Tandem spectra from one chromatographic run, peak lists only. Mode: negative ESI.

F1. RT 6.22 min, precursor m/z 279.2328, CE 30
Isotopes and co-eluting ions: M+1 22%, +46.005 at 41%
279.2329 100
261.7305 9
59.0133 8
160.8275 8
116.0351 7

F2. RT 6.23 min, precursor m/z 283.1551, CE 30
283.2642 100
283.3466 1
283.1826 1
283.1983 1

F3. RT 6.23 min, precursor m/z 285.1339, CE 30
284.2676 100
285.2706 37
285.2053 1
284.1861 1

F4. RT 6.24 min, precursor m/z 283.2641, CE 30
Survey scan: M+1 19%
283.2641 100
283.3463 1
283.1826 1
283.3293 1

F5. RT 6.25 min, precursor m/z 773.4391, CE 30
293.2123 100
281.2486 70
294.2157 65
301.2170 61
277.2179 50
282.2524 43
223.1344 20
283.2648 17
773.4435 16
113.0977 14

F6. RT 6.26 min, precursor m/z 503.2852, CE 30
59.0138 100
199.7299 57
198.9143 54
54.7654 54
310.0132 49
375.4906 48

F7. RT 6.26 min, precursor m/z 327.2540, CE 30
327.2573 100
59.0139 68
309.2464 43
228.8665 39
151.8132 37
149.8121 33

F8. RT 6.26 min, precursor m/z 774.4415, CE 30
293.2131 100
283.2627 87
311.2245 87
294.2161 81
302.2221 63
301.2194 61
282.2530 59
277.2175 55
295.2191 48
281.2497 45

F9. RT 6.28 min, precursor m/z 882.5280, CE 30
301.2170 100
526.2932 50
305.2491 38
808.5482 35
281.2486 23
257.2261 20
224.0706 15
295.2293 13
282.2558 11
303.2303 10

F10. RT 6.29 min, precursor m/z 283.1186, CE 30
283.2642 100
283.3465 1
283.1826 1
283.1982 1
283.3291 1

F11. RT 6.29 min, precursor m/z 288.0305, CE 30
59.0138 100
227.9729 15
203.9726 12
185.9633 7
228.9794 4

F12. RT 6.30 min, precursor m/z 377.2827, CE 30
59.0139 100
61.9883 57
75.0677 51
53.9857 50
57.0343 46

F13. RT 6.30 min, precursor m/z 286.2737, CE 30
286.2737 100
59.0138 22
186.8774 5

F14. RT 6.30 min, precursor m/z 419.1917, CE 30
59.0139 100
97.0658 49
124.8192 25
160.0806 23
372.6159 23
56.6453 22

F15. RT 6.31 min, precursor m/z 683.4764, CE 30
283.2641 100
683.4823 25
338.1254 13
199.9787 12

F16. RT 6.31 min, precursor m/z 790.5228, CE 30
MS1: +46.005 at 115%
283.2643 100
301.2185 53
305.3430 44
209.1160 43
164.1339 41
155.0033 40
219.8443 40

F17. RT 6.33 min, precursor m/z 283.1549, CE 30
283.2643 100
283.3467 1
283.1825 1

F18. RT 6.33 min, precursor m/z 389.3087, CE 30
59.0138 100
67.9845 6
158.2744 6

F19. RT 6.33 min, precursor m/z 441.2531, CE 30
441.2563 100
59.0138 37
283.2632 27

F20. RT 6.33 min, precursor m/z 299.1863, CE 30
299.1893 100
59.0139 79
217.0032 48
87.0087 47
223.7859 32

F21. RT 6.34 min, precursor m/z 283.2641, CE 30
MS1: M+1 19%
283.2642 100
283.3466 1

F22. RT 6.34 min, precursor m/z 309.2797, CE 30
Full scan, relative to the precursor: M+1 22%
309.2800 100

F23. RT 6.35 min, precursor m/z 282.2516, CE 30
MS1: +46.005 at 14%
282.2520 100
76.0836 7
76.2626 7

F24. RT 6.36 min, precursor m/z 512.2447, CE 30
283.2656 100
59.0140 62
160.9820 45
55.4515 43
61.5131 41
181.7426 41

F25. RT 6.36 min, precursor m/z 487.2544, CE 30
59.0139 100
87.0088 78
304.0827 75
104.0899 67

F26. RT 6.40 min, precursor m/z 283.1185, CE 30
283.2642 100
283.3466 1
283.1987 1
282.2524 1
283.1837 1

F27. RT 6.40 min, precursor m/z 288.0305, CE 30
59.0138 100
227.9728 12
203.9737 12
185.9625 7
228.9789 5

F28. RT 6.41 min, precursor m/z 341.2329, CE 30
341.2307 100
59.0136 54
112.9853 54
97.0665 50

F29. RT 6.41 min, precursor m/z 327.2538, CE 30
327.2563 100
59.0138 70
55.0865 26
72.9733 23

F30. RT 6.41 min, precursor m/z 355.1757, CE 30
59.0139 100
355.1711 80
87.0094 78

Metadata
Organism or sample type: Caenorhabditis elegans
MS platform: Thermo Orbitrap ID-X Tribrid
Study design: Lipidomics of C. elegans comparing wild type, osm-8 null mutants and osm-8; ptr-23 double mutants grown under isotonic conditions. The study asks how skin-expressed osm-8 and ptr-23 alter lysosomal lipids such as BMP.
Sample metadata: genotype: wild type; method: negative mode lipidomics, C18; medium: NGM plates with OP50, 51 mM NaCl; time: day 1 adult; material: whole worms (day 1 adults)
Data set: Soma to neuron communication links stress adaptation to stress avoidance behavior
